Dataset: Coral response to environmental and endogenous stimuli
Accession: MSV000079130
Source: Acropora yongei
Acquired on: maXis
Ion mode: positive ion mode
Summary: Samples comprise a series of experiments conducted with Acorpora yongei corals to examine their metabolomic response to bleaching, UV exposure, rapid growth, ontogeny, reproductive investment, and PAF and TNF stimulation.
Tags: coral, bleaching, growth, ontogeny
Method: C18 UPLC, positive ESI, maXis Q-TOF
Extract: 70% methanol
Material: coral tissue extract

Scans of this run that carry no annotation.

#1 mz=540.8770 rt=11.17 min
pk 90.9727 12
pk 132.9858 11
pk 134.9993 14
pk 158.9617 10
pk 200.9525 100
pk 202.9615 15
pk 207.0878 10
pk 226.9487 7
pk 243.0488 12
pk 265.1069 11
pk 265.9532 5
pk 266.9962 10
pk 268.9477 12
pk 269.0815 10
pk 270.9881 17
pk 282.3118 9
pk 323.1522 10
pk 387.9456 5
pk 426.3166 12
pk 454.8103 7
pk 521.7975 9
pk 538.3611 7
pk 538.3981 10
pk 539.2018 9
pk 539.2758 11

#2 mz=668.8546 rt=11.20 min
pk 135.0543 15
pk 158.9627 12
pk 226.9521 100
pk 242.9301 18
pk 261.1515 13
pk 271.9809 13
pk 279.1930 16
pk 294.9350 18
pk 296.9413 15
pk 325.0577 15
pk 336.9292 16
pk 339.1613 16
pk 362.9316 14
pk 363.9401 22
pk 381.3054 12
pk 392.2407 16
pk 394.8861 18
pk 397.0165 13
pk 401.9409 12
pk 404.9790 18
pk 430.9103 34
pk 446.8772 18
pk 462.8698 14
pk 463.0072 14
pk 464.8656 14
pk 468.8883 12
pk 472.9037 14
pk 488.5870 14
pk 493.1329 13
pk 498.9017 29
pk 502.8814 17
pk 528.9988 16
pk 597.5645 12
pk 634.8919 15
pk 666.3249 15
pk 667.3515 13

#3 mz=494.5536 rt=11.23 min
pk 136.0528 41
pk 158.9627 35
pk 179.0164 50
pk 221.0826 41
pk 222.9033 49
pk 225.1134 32
pk 226.9427 100
pk 242.2856 45
pk 246.8132 29
pk 251.1247 42
pk 265.1607 38
pk 266.9851 30
pk 270.3189 34
pk 271.3276 38
pk 338.9078 35
pk 352.8050 50
pk 354.8002 29
pk 359.1696 50
pk 381.1726 32
pk 385.1774 55
pk 417.2857 54
pk 424.3116 33
pk 487.5925 51
pk 490.9116 25
pk 491.0042 37
pk 491.3174 55
pk 492.2354 26
pk 492.3457 44
pk 492.3766 39
pk 492.5407 43

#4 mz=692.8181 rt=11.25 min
pk 134.9963 14
pk 158.9602 32
pk 200.9502 28
pk 216.9239 46
pk 226.9511 100
pk 227.9591 13
pk 230.9327 14
pk 270.9779 14
pk 286.9708 19
pk 292.9589 17
pk 311.9232 13
pk 325.1500 17
pk 336.9174 14
pk 336.9249 13
pk 339.1460 14
pk 352.9007 29
pk 353.0854 13
pk 353.2387 21
pk 355.1677 17
pk 362.9322 13
pk 398.8778 33
pk 404.8998 14
pk 409.1784 13
pk 417.9365 21
pk 420.8791 18
pk 421.9005 16
pk 455.2114 14
pk 469.9267 13
pk 472.8972 14
pk 474.9315 18
pk 515.4725 13
pk 540.8966 13
pk 559.4892 17
pk 570.8583 16
pk 590.3366 15
pk 618.9233 17

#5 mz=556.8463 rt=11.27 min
pk 129.9801 14
pk 149.0231 22
pk 158.9627 39
pk 158.9824 18
pk 200.9474 24
pk 216.9235 64
pk 217.0858 16
pk 218.9106 17
pk 226.9517 100
pk 237.1215 21
pk 257.1055 11
pk 265.9592 11
pk 269.9075 9
pk 281.1753 14
pk 284.9086 20
pk 285.1135 12
pk 286.9142 20
pk 291.1197 10
pk 298.9167 16
pk 313.1871 13
pk 319.2281 11
pk 321.1689 11
pk 330.9035 18
pk 335.1674 18
pk 336.9222 15
pk 338.9710 9
pk 347.0911 16
pk 353.8795 12
pk 366.8907 11
pk 409.1553 14
pk 422.9200 14
pk 474.8606 18
pk 514.4351 11
pk 541.8611 9
pk 554.3244 15
pk 554.4088 16

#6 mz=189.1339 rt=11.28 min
pk 134.0974 100
pk 135.0998 13
pk 146.0930 13
pk 148.1090 28
pk 149.1174 53
pk 150.1202 15
pk 159.0903 15
pk 159.1078 18
pk 160.1211 12
pk 173.1116 14
pk 174.1107 23

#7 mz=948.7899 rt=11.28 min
pk 226.9515 100
pk 254.1462 21
pk 256.9682 15
pk 270.9808 15
pk 273.1573 15
pk 291.1536 15
pk 294.9420 13
pk 298.9407 13
pk 362.9275 19
pk 364.9262 14
pk 381.2900 16
pk 393.3018 19
pk 430.9133 38
pk 469.9406 15
pk 515.3199 15
pk 521.2280 20
pk 541.8795 15
pk 566.8809 32
pk 608.8768 22
pk 614.1166 13
pk 673.8958 13
pk 676.8641 19
pk 678.8776 19
pk 678.9294 14
pk 744.8548 19
pk 763.8073 15
pk 770.8453 18
pk 805.2772 15
pk 809.8338 13
pk 812.8463 14
pk 817.8067 17
pk 850.6677 14
pk 855.3294 14
pk 863.3162 15
pk 880.8163 16
pk 945.6595 15

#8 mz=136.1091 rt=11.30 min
pk 91.0558 2
pk 93.0653 4
pk 94.0639 2
pk 103.0507 4
pk 104.0578 2
pk 105.0631 4
pk 106.0645 17
pk 107.0724 6
pk 107.0904 2
pk 108.0803 4
pk 118.0651 2
pk 119.0748 3
pk 120.0803 39
pk 121.0884 100
pk 122.0881 6
pk 123.0542 2
pk 134.0966 17
pk 136.1128 20

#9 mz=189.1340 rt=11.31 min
pk 70.0098 12
pk 120.0809 14
pk 124.0785 13
pk 132.0846 11
pk 134.0967 100
pk 134.8416 6
pk 135.0933 15
pk 145.0673 13
pk 146.0950 11
pk 148.1107 10
pk 148.8283 4
pk 149.1196 48
pk 149.8937 6
pk 150.1253 12
pk 158.1249 17
pk 159.0985 15
pk 171.0910 9
pk 174.1259 24
pk 175.1629 14
pk 189.1301 11

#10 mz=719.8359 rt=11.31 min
pk 135.0008 19
pk 158.9617 34
pk 176.9374 15
pk 200.9565 18
pk 226.9517 100
pk 243.9399 14
pk 244.9780 13
pk 248.2659 16
pk 256.9483 15
pk 309.9893 13
pk 310.9219 27
pk 311.9300 13
pk 321.2570 15
pk 328.9071 15
pk 353.9270 17
pk 362.9264 24
pk 375.9410 16
pk 378.9106 15
pk 379.9022 26
pk 383.0903 14
pk 386.8428 13
pk 401.9200 14
pk 404.9260 13
pk 420.8911 27
pk 430.9156 17
pk 443.2319 14
pk 446.9085 13
pk 447.9052 14
pk 449.7964 18
pk 514.0362 18
pk 530.8851 17
pk 557.4570 14
pk 615.4225 13
pk 642.1246 14
pk 692.8438 16
pk 717.4595 13

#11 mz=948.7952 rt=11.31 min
pk 106.9462 14
pk 158.9655 14
pk 226.9493 100
pk 227.9489 18
pk 228.9546 12
pk 294.9369 16
pk 298.9674 12
pk 362.9238 13
pk 430.9330 14
pk 446.8972 13
pk 472.8840 16
pk 474.9442 12
pk 494.5558 13
pk 521.2401 13
pk 541.8918 12
pk 542.9161 13
pk 566.8944 29
pk 567.0555 12
pk 605.8866 14
pk 606.7736 13
pk 608.8655 12
pk 634.8981 16
pk 674.9715 18
pk 676.8580 39
pk 734.8188 17
pk 744.8339 13
pk 748.5801 13
pk 748.8306 12
pk 765.7920 20
pk 783.2440 12
pk 812.8264 12
pk 815.6886 13
pk 828.8255 13
pk 900.9524 14
pk 926.7435 14
pk 945.7487 14

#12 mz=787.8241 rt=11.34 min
pk 158.9684 31
pk 226.9500 100
pk 243.9461 32
pk 245.9363 17
pk 310.9258 29
pk 311.0076 18
pk 311.9279 31
pk 312.9762 14
pk 321.1978 17
pk 328.9446 15
pk 344.9148 15
pk 354.8802 16
pk 362.9319 41
pk 378.9146 24
pk 379.9177 24
pk 381.9126 15
pk 404.9008 21
pk 421.8897 16
pk 430.9161 22
pk 446.9015 22
pk 447.8982 31
pk 449.3131 14
pk 453.2534 16
pk 467.2186 18
pk 513.3889 15
pk 514.8600 14
pk 585.9033 16
pk 595.9127 14
pk 665.8588 16
pk 667.0610 14
pk 677.8316 15
pk 683.2622 14
pk 702.7460 16
pk 719.8635 15
pk 736.8249 17
pk 784.5458 16

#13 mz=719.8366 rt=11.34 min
pk 90.9745 26
pk 158.9649 31
pk 174.9530 13
pk 216.9219 13
pk 226.9534 100
pk 227.2573 15
pk 228.9572 16
pk 242.9260 34
pk 243.9435 30
pk 243.9958 19
pk 247.0956 17
pk 294.9372 32
pk 309.9871 12
pk 310.9288 27
pk 310.9655 19
pk 311.9283 15
pk 312.9058 12
pk 333.9592 14
pk 362.7895 19
pk 362.9273 45
pk 378.9112 39
pk 379.9413 14
pk 401.9377 13
pk 404.9157 16
pk 434.8853 14
pk 446.8966 14
pk 447.8988 13
pk 460.9164 19
pk 469.9227 14
pk 472.9012 14
pk 474.9072 15
pk 488.8959 14
pk 502.8868 16
pk 515.8947 16
pk 624.8315 15
pk 648.5584 19

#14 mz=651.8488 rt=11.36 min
pk 150.1279 18
pk 158.9656 13
pk 160.9707 17
pk 174.9525 12
pk 200.9569 19
pk 216.9213 17
pk 226.9515 100
pk 227.9534 11
pk 243.9455 23
pk 244.9317 15
pk 244.9784 14
pk 265.9556 25
pk 270.9805 17
pk 286.9003 11
pk 294.9451 13
pk 310.9256 17
pk 311.9197 15
pk 327.2891 12
pk 337.2286 14
pk 352.8992 16
pk 362.9287 25
pk 399.8884 14
pk 400.8600 11
pk 417.2130 11
pk 420.9122 13
pk 430.9255 17
pk 447.8998 14
pk 464.8716 11
pk 513.2026 13
pk 513.4010 11
pk 513.7709 12
pk 515.2606 14
pk 584.8617 13
pk 638.7814 11
pk 649.3862 15
pk 649.4491 16

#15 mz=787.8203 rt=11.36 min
pk 150.1279 14
pk 158.9612 42
pk 174.9489 19
pk 197.1146 14
pk 215.1458 20
pk 226.9549 100
pk 227.9503 17
pk 228.9640 14
pk 242.9269 14
pk 242.9672 14
pk 286.9070 15
pk 291.1532 12
pk 294.9348 23
pk 301.2468 15
pk 310.9270 27
pk 315.2221 13
pk 325.0642 14
pk 336.9290 18
pk 337.0641 18
pk 362.9222 39
pk 363.9244 14
pk 375.9301 15
pk 378.9117 34
pk 379.9159 13
pk 404.9129 23
pk 430.9131 16
pk 446.8096 15
pk 446.8960 29
pk 447.8991 19
pk 468.8922 18
pk 498.8942 17
pk 514.8914 21
pk 582.8756 17
pk 595.4933 14
pk 632.5294 13
pk 651.7636 13

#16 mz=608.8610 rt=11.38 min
pk 106.9603 10
pk 135.0027 18
pk 158.9664 21
pk 197.9696 9
pk 199.9852 11
pk 200.9503 100
pk 201.0194 12
pk 201.9539 13
pk 203.0108 8
pk 225.1126 9
pk 226.9485 27
pk 228.9509 13
pk 233.9161 7
pk 237.1476 7
pk 249.1597 8
pk 249.2099 12
pk 265.9589 35
pk 268.9615 10
pk 270.9792 10
pk 293.0975 7
pk 296.1583 8
pk 311.9290 9
pk 336.9351 19
pk 368.2925 12
pk 375.9399 12
pk 378.9170 8
pk 403.2844 10
pk 406.9095 8
pk 408.8991 8
pk 430.9111 6
pk 433.3229 7
pk 435.0398 7
pk 467.3184 7
pk 493.2716 8
pk 495.2760 6
pk 547.4358 8

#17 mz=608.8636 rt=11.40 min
pk 126.0549 8
pk 129.9868 14
pk 132.9863 9
pk 135.0019 18
pk 158.9656 19
pk 161.0210 9
pk 197.0696 6
pk 200.9516 100
pk 202.9576 8
pk 208.8920 6
pk 208.9496 6
pk 216.9239 7
pk 226.9473 12
pk 249.1573 9
pk 265.9630 9
pk 268.9756 6
pk 270.9834 8
pk 278.1757 6
pk 294.9344 6
pk 309.1874 10
pk 310.9221 6
pk 336.9312 27
pk 356.8798 6
pk 366.9247 6
pk 367.1260 9
pk 379.1120 7
pk 404.9581 7
pk 430.9125 6
pk 539.2544 7
pk 543.4311 7
pk 565.1616 6
pk 569.4467 7
pk 585.8624 8
pk 605.5634 8
pk 606.3718 10
pk 606.8766 7

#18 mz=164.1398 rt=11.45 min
pk 91.0559 7
pk 105.0551 6
pk 106.0660 14
pk 106.9052 3
pk 107.0740 7
pk 115.0512 5
pk 120.0814 25
pk 121.0893 13
pk 123.0676 6
pk 123.1007 6
pk 132.0813 8
pk 133.0887 7
pk 134.0965 71
pk 135.1038 100
pk 136.1071 11
pk 146.0953 8
pk 148.1104 25
pk 149.1173 33
pk 150.1235 8
pk 164.1432 29

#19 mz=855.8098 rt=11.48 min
pk 150.9924 18
pk 158.9618 15
pk 216.9243 16
pk 226.9513 100
pk 227.9514 15
pk 242.9273 16
pk 243.9455 13
pk 270.9806 14
pk 278.1862 18
pk 280.9147 14
pk 294.9435 17
pk 336.9264 30
pk 362.9243 36
pk 363.9912 14
pk 370.2563 14
pk 378.9151 28
pk 401.9407 16
pk 430.9233 26
pk 437.0117 14
pk 446.9124 14
pk 447.9049 23
pk 449.2825 17
pk 472.8828 14
pk 495.5796 13
pk 498.9048 26
pk 515.8789 17
pk 524.1622 16
pk 540.8989 17
pk 558.8781 13
pk 582.8784 13
pk 584.8618 19
pk 600.8086 16
pk 629.1355 13
pk 653.8893 14
pk 702.7917 13
pk 834.8597 13

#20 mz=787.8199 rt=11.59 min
pk 139.0701 16
pk 158.9602 29
pk 158.9912 19
pk 184.0673 21
pk 200.9498 39
pk 226.9491 100
pk 243.9444 18
pk 271.9921 17
pk 294.9280 20
pk 311.9250 24
pk 311.9602 15
pk 325.0226 17
pk 328.9633 15
pk 338.9536 17
pk 361.1845 17
pk 362.9196 44
pk 378.9070 16
pk 379.9192 31
pk 381.0967 21
pk 404.9213 20
pk 430.9208 24
pk 443.9382 17
pk 447.9025 43
pk 448.8409 21
pk 450.0645 16
pk 472.8918 16
pk 498.8959 15
pk 502.8600 18
pk 505.0715 18
pk 535.9110 16
pk 566.8746 16
pk 648.5575 18
pk 664.8107 16
pk 718.5920 17
pk 751.8200 18
pk 785.5480 15

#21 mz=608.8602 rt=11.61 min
pk 135.0015 14
pk 158.9634 31
pk 197.9763 17
pk 199.8080 9
pk 200.9511 100
pk 201.9510 14
pk 202.9683 14
pk 202.9910 11
pk 217.1578 17
pk 221.9704 10
pk 226.9515 28
pk 243.9349 13
pk 255.9309 13
pk 265.9631 22
pk 266.9917 16
pk 268.0811 9
pk 268.9431 11
pk 270.9787 25
pk 282.3127 15
pk 301.2178 10
pk 308.2668 17
pk 315.2242 11
pk 336.9257 33
pk 337.9218 11
pk 377.2260 11
pk 378.9054 12
pk 381.2878 10
pk 421.1634 10
pk 430.8987 14
pk 447.8884 13
pk 465.2385 10
pk 471.3281 9
pk 503.3072 10
pk 574.8240 9
pk 605.8211 9
pk 606.3894 11

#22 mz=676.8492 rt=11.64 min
pk 129.9840 16
pk 158.9608 29
pk 200.9510 41
pk 201.1298 12
pk 205.0551 16
pk 215.1480 14
pk 226.9517 100
pk 265.9514 14
pk 268.9653 16
pk 270.9767 17
pk 294.9399 17
pk 294.9509 13
pk 336.9254 67
pk 362.9291 14
pk 381.0901 13
pk 401.9373 14
pk 404.9144 79
pk 405.0415 15
pk 405.9218 18
pk 408.2400 14
pk 431.9079 14
pk 472.8930 38
pk 473.8962 13
pk 496.8547 12
pk 500.9176 14
pk 515.5255 12
pk 540.3585 15
pk 540.8846 21
pk 543.5182 13
pk 566.8935 13
pk 583.8920 13
pk 596.8179 14
pk 599.5486 16
pk 601.2847 14
pk 674.5672 13
pk 674.7326 14

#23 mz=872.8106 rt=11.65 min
pk 135.0052 18
pk 158.9591 16
pk 201.9689 18
pk 226.9508 100
pk 227.9646 15
pk 301.1560 11
pk 309.0504 13
pk 337.1653 12
pk 348.9755 10
pk 362.9204 22
pk 401.1577 12
pk 407.1711 11
pk 409.1452 11
pk 434.4263 14
pk 474.9434 13
pk 489.8924 12
pk 491.8810 11
pk 493.2768 15
pk 498.9017 18
pk 514.8795 13
pk 543.3698 10
pk 556.8502 14
pk 566.8780 10
pk 567.8890 22
pk 601.5482 12
pk 666.8135 12
pk 668.8499 13
pk 702.9370 11
pk 703.8448 11
pk 715.5245 10
pk 734.8162 13
pk 770.8107 10
pk 791.8605 16
pk 803.8115 11
pk 813.8353 13
pk 815.7668 11

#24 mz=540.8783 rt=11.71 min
pk 106.9483 13
pk 123.0344 16
pk 129.9874 37
pk 158.9614 18
pk 169.0666 14
pk 200.9523 100
pk 200.9891 11
pk 202.9548 14
pk 226.9499 18
pk 227.9560 11
pk 237.0994 18
pk 239.0862 18
pk 255.1205 12
pk 270.9704 10
pk 271.9869 12
pk 281.1012 15
pk 282.0830 18
pk 288.8855 14
pk 310.9234 8
pk 321.1395 7
pk 329.2430 11
pk 331.9062 9
pk 335.7971 6
pk 349.1994 13
pk 379.9263 17
pk 407.1599 12
pk 478.3160 5
pk 481.2760 13

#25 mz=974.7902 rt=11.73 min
pk 158.9629 24
pk 159.9675 13
pk 167.0053 14
pk 226.9518 45
pk 242.9245 12
pk 294.9344 13
pk 304.1619 11
pk 362.9213 30
pk 363.9299 15
pk 371.1064 15
pk 430.9106 100
pk 431.9171 20
pk 432.9683 16
pk 498.8969 65
pk 499.9347 12
pk 514.9031 11
pk 547.0048 15
pk 566.8890 48
pk 567.8857 17
pk 567.9233 17
pk 568.9008 10
pk 581.3864 10
pk 584.9380 11
pk 585.5446 14
pk 618.0719 11
pk 634.8721 42
pk 685.4305 13
pk 693.8554 14
pk 702.8593 50
pk 702.9102 17
pk 708.8552 11
pk 764.7958 12
pk 770.8265 16
pk 898.8215 15
pk 903.7087 11
pk 970.7362 14

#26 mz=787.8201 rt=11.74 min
pk 103.0149 14
pk 158.9651 27
pk 184.0709 16
pk 187.0721 17
pk 191.1031 16
pk 200.9626 20
pk 226.9502 100
pk 227.9560 35
pk 239.9610 16
pk 242.9390 16
pk 243.9413 13
pk 320.8970 19
pk 352.1248 14
pk 352.9207 14
pk 362.9243 56
pk 378.9164 27
pk 379.9107 28
pk 380.9635 17
pk 394.8773 14
pk 400.1227 17
pk 427.2806 26
pk 430.9152 36
pk 447.8946 14
pk 454.9013 16
pk 465.2272 14
pk 472.8907 21
pk 498.8940 16
pk 498.9340 16
pk 514.9031 20
pk 515.8881 14
pk 517.9650 19
pk 529.4236 16
pk 575.8571 14
pk 607.4996 13
pk 634.8733 15
pk 677.8859 16

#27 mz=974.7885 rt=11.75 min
pk 112.0880 10
pk 158.9666 21
pk 159.0017 11
pk 213.9527 17
pk 226.9502 93
pk 227.9555 15
pk 294.9387 39
pk 349.1688 9
pk 362.9270 27
pk 430.9110 100
pk 431.9192 22
pk 432.9221 9
pk 435.0735 9
pk 451.1515 18
pk 465.2004 10
pk 488.8709 10
pk 498.8957 57
pk 499.9080 13
pk 514.6627 10
pk 517.4793 9
pk 566.8867 52
pk 567.8845 11
pk 568.4629 12
pk 608.8881 12
pk 631.9117 10
pk 634.8717 19
pk 635.5390 13
pk 635.8451 16
pk 667.5505 11
pk 685.8406 13
pk 702.8511 23
pk 702.8613 16
pk 732.8981 12
pk 770.8425 26
pk 840.8492 12
pk 850.9540 11

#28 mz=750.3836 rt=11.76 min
pk 135.0098 8
pk 162.9406 10
pk 216.9146 9
pk 223.1583 11
pk 226.9509 10
pk 265.9579 12
pk 270.9755 10
pk 280.1503 11
pk 311.9330 8
pk 316.2218 8
pk 342.8680 7
pk 352.8938 9
pk 353.1144 9
pk 362.9313 9
pk 391.9198 8
pk 394.9265 8
pk 395.9132 8
pk 407.1630 9
pk 459.8929 11
pk 472.9113 8
pk 475.1255 8
pk 480.2058 8
pk 530.8812 9
pk 573.4275 9
pk 591.8157 8
pk 592.2854 11
pk 634.8719 9
pk 662.8026 8
pk 683.4349 9
pk 685.5696 9
pk 709.3775 100
pk 709.4578 9
pk 710.3745 39
pk 711.3754 38
pk 712.3791 12
pk 748.5721 8

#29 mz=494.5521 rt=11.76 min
pk 135.0515 44
pk 136.1128 29
pk 156.1363 54
pk 158.9666 54
pk 159.0418 55
pk 195.0989 47
pk 200.9492 36
pk 205.9166 42
pk 217.0408 63
pk 224.0958 31
pk 226.9500 100
pk 229.0475 45
pk 243.9445 40
pk 270.3117 45
pk 280.2736 45
pk 281.0104 49
pk 293.1626 30
pk 296.9846 32
pk 339.2881 32
pk 357.1385 45
pk 382.8364 31
pk 389.2335 33
pk 429.2937 42
pk 492.2164 31
pk 492.4019 18

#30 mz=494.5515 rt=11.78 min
pk 132.9912 59
pk 158.9640 100
pk 216.9198 26
pk 218.9234 60
pk 235.8096 54
pk 242.9198 67
pk 265.1396 48
pk 273.8956 64
pk 277.0500 39
pk 278.0945 74
pk 280.8326 42
pk 287.7990 35
pk 307.2256 52
pk 320.7881 24
pk 325.1264 38
pk 334.1923 64
pk 358.1534 31
pk 359.1711 36
pk 361.0178 65
pk 362.2819 45
pk 383.3063 34
pk 406.7881 52
pk 419.1960 32
pk 462.8537 34
pk 492.5414 100
